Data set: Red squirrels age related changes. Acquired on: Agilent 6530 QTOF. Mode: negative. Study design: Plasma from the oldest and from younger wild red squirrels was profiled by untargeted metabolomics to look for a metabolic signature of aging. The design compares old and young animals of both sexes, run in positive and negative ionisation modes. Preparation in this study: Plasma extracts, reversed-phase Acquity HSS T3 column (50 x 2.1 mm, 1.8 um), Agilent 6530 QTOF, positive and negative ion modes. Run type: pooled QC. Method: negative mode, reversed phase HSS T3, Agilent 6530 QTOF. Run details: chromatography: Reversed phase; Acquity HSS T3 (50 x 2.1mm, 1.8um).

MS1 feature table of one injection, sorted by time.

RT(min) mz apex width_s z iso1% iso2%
10.91 159.102 3.1e3 6 - - -
10.91 425.146 2.8e3 5 1 26 -
10.91 589.196 1.3e3 29 - - -
10.92 247.154 1.6e3 5 - - -
10.92 164.836 1.4e3 20 - - -
10.93 271.050 2.1e3 6 - - -
10.93 419.166 1.4e3 5 1 27 -
10.94 515.287 2.8e3 4 1 30 -
10.94 223.074 2.7e3 4 - - -
10.94 245.056 2.6e3 5 - - -
10.94 125.097 1.7e3 6 - - -
10.94 347.940 1.6e3 4 - - -
10.94 267.038 1.5e3 5 - - -
10.94 311.963 2.8e3 5 - - -
10.94 313.960 1.8e3 5 - - -
10.94 349.937 1.7e3 5 - - -
10.94 276.995 1.5e3 4 - - -
10.94 225.069 1.5e3 5 - - -
10.95 397.184 3.4e3 4 - - -
10.95 277.065 2.6e3 5 - - -
10.96 333.155 1.3e3 7 - - -
11.01 525.236 1.3e3 6 1 32 -
11.02 513.235 1.3e3 6 - - -
11.03 149.061 6.6e3 5 1 11 -
11.03 217.047 2.1e3 5 - - -
11.03 207.044 1.3e3 6 - - -
11.04 309.902 1.8e3 7 - - -
11.04 311.900 1.7e3 6 - - -
11.06 132.868 2.0e3 527 - - -
11.11 231.124 2.1e3 5 - - -
11.12 245.139 2.8e3 5 - - -
11.14 485.167 2.8e3 4 1 27 -
11.14 221.946 1.4e3 24 - - -
11.19 207.050 1.5e3 11 - - -
11.22 359.171 7.0e3 5 1 21 -
11.27 171.102 5.7e3 7 1 15 -
11.31 509.240 3.1e3 5 1 37 -
11.33 413.172 4.0e3 5 1 26 35
11.33 423.202 2.9e3 5 1 27 -
11.35 665.285 2.9e3 5 2 73 -
11.35 297.102 1.4e3 8 - - -
11.35 259.816 1.3e3 64 - - -
11.36 242.945 1.5e3 23 - - -
11.45 345.153 1.3e3 4 - - -
11.49 529.265 2.8e3 5 1 31 -
11.50 331.084 2.5e3 14 1 13 -
11.52 523.219 1.6e3 6 1 38 -
11.55 485.168 2.7e3 5 1 23 -
11.55 311.101 2.6e3 13 1 16 -
11.56 177.056 1.5e3 4 - - -
11.56 541.229 1.4e3 5 1 37 -
11.57 173.118 3.4e3 5 - - -
11.58 243.124 4.4e3 5 - - -
11.60 199.097 4.5e3 6 1 15 -
11.60 445.190 3.6e3 12 1 25 -
11.60 193.086 2.3e3 5 1 18 -
11.62 201.112 2.1e3 8 - - -
11.64 553.228 4.1e3 6 1 33 11
11.65 525.234 8.1e3 6 1 28 -
11.69 345.156 6.6e3 6 1 22 -
11.70 527.249 3.0e3 7 1 40 10
11.71 203.129 3.3e3 6 - - -
11.72 243.123 3.2e3 4 1 13 -
11.75 359.171 4.2e3 5 1 19 -
11.76 577.226 1.7e3 5 - - -
11.78 259.060 2.0e3 5 - - -
11.79 507.225 1.6e3 5 1 41 -
11.81 164.927 1.8e3 135 - - -
11.84 829.305 7.4e3 22 - - -
11.84 840.295 1.3e3 19 - - -
11.85 221.843 1.2e3 51 - - -
11.86 829.806 6.6e3 21 2 61 -
11.87 840.795 1.3e3 20 2 58 -
11.89 401.148 1.7e3 6 1 22 -
11.90 227.091 1.3e3 6 - - -
11.93 345.156 3.6e3 6 1 31 -
11.94 229.109 1.4e3 6 - - -
11.99 245.139 1.6e3 12 - - -
12.00 273.170 4.0e3 6 1 16 -
12.02 243.124 3.5e3 9 - - -
12.03 359.132 5.5e3 4 - - -
12.03 279.067 2.1e3 8 - - -
12.04 593.226 1.5e3 34 - - -
12.05 199.098 1.3e3 4 - - -
12.07 373.153 1.5e3 4 - - -
12.09 405.177 1.6e3 6 - - -
12.10 347.151 2.2e3 6 1 29 -
12.12 526.238 1.5e3 9 - - -
12.15 223.058 2.7e3 5 - - -
12.22 829.800 1.5e3 4 - - -
12.23 273.170 1.5e3 6 - - -
12.25 345.155 4.4e3 5 1 21 -
12.26 427.161 2.6e3 4 1 25 -
12.26 265.851 1.4e3 53 - - -
12.27 225.073 2.3e3 11 - - -
12.28 595.236 2.0e3 5 1 32 -
12.30 207.931 1.5e3 234 - - -
12.31 207.051 1.3e3 43 - - -
12.32 199.097 7.9e3 5 1 14 -
12.34 219.847 1.6e3 92 1 26 -
